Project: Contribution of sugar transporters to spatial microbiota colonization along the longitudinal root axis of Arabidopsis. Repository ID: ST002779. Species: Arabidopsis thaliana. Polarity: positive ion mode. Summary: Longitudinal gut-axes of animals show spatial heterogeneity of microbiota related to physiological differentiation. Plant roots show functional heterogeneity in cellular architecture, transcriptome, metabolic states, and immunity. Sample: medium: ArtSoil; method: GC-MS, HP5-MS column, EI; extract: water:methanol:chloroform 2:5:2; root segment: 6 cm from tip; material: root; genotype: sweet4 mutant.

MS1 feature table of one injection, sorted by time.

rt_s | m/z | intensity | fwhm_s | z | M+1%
1012 | 122.1 | 2.2e3 | 2 | - | -
1012 | 137.1 | 2.2e3 | 2 | - | -
1012 | 124.1 | 2.0e3 | 2 | - | -
1012 | 262.2 | 7.1e3 | 1 | 1 | 25
1012 | 96.1 | 6.3e3 | 2 | - | -
1012 | 173.0 | 2.2e3 | 2 | - | -
1012 | 185.0 | 1.9e3 | 6 | - | -
1012 | 201.1 | 1.9e3 | 2 | - | -
1012 | 151.0 | 1.9e3 | 2 | - | -
1013 | 199.0 | 2.2e3 | 6 | - | -
1014 | 117.0 | 1.2e4 | 6 | - | -
1014 | 339.3 | 9.2e3 | 2 | 1 | 32
1014 | 222.2 | 2.1e3 | 2 | - | -
1014 | 98.0 | 2.4e3 | 6 | - | -
1014 | 314.3 | 9.9e3 | 2 | 1 | 30
1014 | 262.1 | 2.1e3 | 2 | - | -
1014 | 160.1 | 2.0e3 | 2 | - | -
1015 | 337.2 | 2.7e3 | 2 | - | -
1015 | 314.2 | 8.1e3 | 2 | - | -
1015 | 91.0 | 3.7e3 | 2 | - | -
1015 | 94.1 | 3.4e3 | 2 | - | -
1015 | 93.0 | 5.3e3 | 2 | - | -
1015 | 108.1 | 5.1e3 | 2 | - | -
1015 | 107.0 | 3.9e3 | 2 | - | -
1015 | 121.1 | 3.7e3 | 2 | - | -
1015 | 122.0 | 2.4e3 | 2 | - | -
1015 | 136.0 | 2.3e3 | 2 | - | -
1015 | 335.2 | 3.8e3 | 2 | - | -
1016 | 264.1 | 1.8e3 | 2 | - | -
1016 | 339.2 | 8.9e3 | 2 | 1 | 29
1018 | 202.1 | 3.3e3 | 2 | - | -
1018 | 337.2 | 3.2e3 | 1 | 1 | 23
1018 | 262.1 | 5.2e3 | 2 | - | -
1018 | 189.0 | 4.0e3 | 2 | - | -
1018 | 221.0 | 2.6e3 | 3 | - | -
1018 | 172.0 | 2.0e3 | 2 | - | -
1018 | 114.0 | 1.8e3 | 2 | - | -
1018 | 364.1 | 5.1e3 | 2 | - | -
1018 | 393.2 | 3.6e3 | 2 | - | -
1018 | 305.1 | 3.4e3 | 2 | - | -
1018 | 336.1 | 2.6e3 | 2 | - | -
1018 | 277.1 | 2.2e3 | 2 | - | -
1018 | 394.1 | 4.4e3 | 2 | - | -
1018 | 365.1 | 2.5e3 | 2 | - | -
1018 | 395.2 | 2.1e3 | 2 | - | -
1018 | 306.1 | 1.9e3 | 2 | - | -
1019 | 372.1 | 2.1e3 | 2 | 1 | 41
1020 | 357.2 | 1.4e4 | 2 | 1 | 34
1023 | 101.0 | 5.6e3 | 2 | - | -
1023 | 189.0 | 3.1e3 | 2 | - | -
1023 | 71.1 | 1.8e4 | 2 | - | -
1023 | 111.1 | 1.6e4 | 2 | - | -
1023 | 171.0 | 1.5e4 | 2 | 1 | 20
1023 | 67.0 | 1.5e4 | 2 | - | -
1023 | 109.1 | 1.1e4 | 2 | - | -
1023 | 85.1 | 1.1e4 | 2 | - | -
1023 | 99.0 | 9.7e3 | 2 | - | -
1023 | 61.0 | 9.6e3 | 2 | 1 | 8
1023 | 70.1 | 8.9e3 | 2 | - | -
1023 | 112.1 | 8.6e3 | 2 | - | -
1023 | 173.1 | 7.3e3 | 2 | - | -
1023 | 229.1 | 7.0e3 | 2 | - | -
1023 | 311.2 | 6.7e3 | 1 | 1 | 35
1023 | 199.1 | 6.3e3 | 2 | - | -
1023 | 157.0 | 5.8e3 | 2 | - | -
1023 | 213.1 | 5.3e3 | 2 | - | -
1023 | 125.1 | 5.2e3 | 2 | - | -
1023 | 107.0 | 5.1e3 | 2 | - | -
1023 | 87.0 | 3.9e3 | 2 | - | -
1023 | 168.1 | 3.1e3 | 2 | - | -
1023 | 139.1 | 2.8e3 | 2 | - | -
1023 | 167.0 | 2.8e3 | 2 | - | -
1023 | 140.1 | 2.5e3 | 2 | - | -
1023 | 266.2 | 1.9e3 | 2 | - | -
1023 | 134.0 | 1.7e4 | 2 | - | -
1023 | 72.1 | 1.3e4 | 2 | - | -
1023 | 271.2 | 1.3e4 | 2 | 1 | 27
1023 | 241.1 | 1.2e4 | 2 | - | -
1023 | 84.1 | 1.2e4 | 2 | - | -
1023 | 105.0 | 1.0e4 | 2 | - | -
1023 | 215.1 | 1.0e4 | 2 | - | -
1023 | 89.0 | 9.0e3 | 2 | - | -
1023 | 188.1 | 8.7e3 | 2 | - | -
1023 | 327.2 | 8.5e3 | 2 | 1 | 33
1023 | 135.1 | 8.0e3 | 2 | - | -
1023 | 93.0 | 6.8e3 | 2 | - | -
1023 | 115.0 | 5.9e3 | 2 | - | -
1023 | 96.1 | 5.9e3 | 2 | - | -
1023 | 174.1 | 5.6e3 | 2 | - | -
1023 | 121.0 | 5.3e3 | 2 | - | -
1023 | 223.2 | 5.3e3 | 2 | - | -
1023 | 154.1 | 4.9e3 | 2 | - | -
1023 | 68.1 | 4.9e3 | 2 | - | -
1023 | 82.0 | 4.9e3 | 2 | - | -
1023 | 269.1 | 4.9e3 | 2 | - | -
1023 | 283.2 | 4.8e3 | 2 | 1 | 31
1023 | 123.1 | 4.7e3 | 2 | - | -
1023 | 339.3 | 3.8e3 | 2 | - | -
1023 | 86.0 | 3.7e3 | 2 | - | -
1023 | 91.0 | 3.7e3 | 3 | - | -
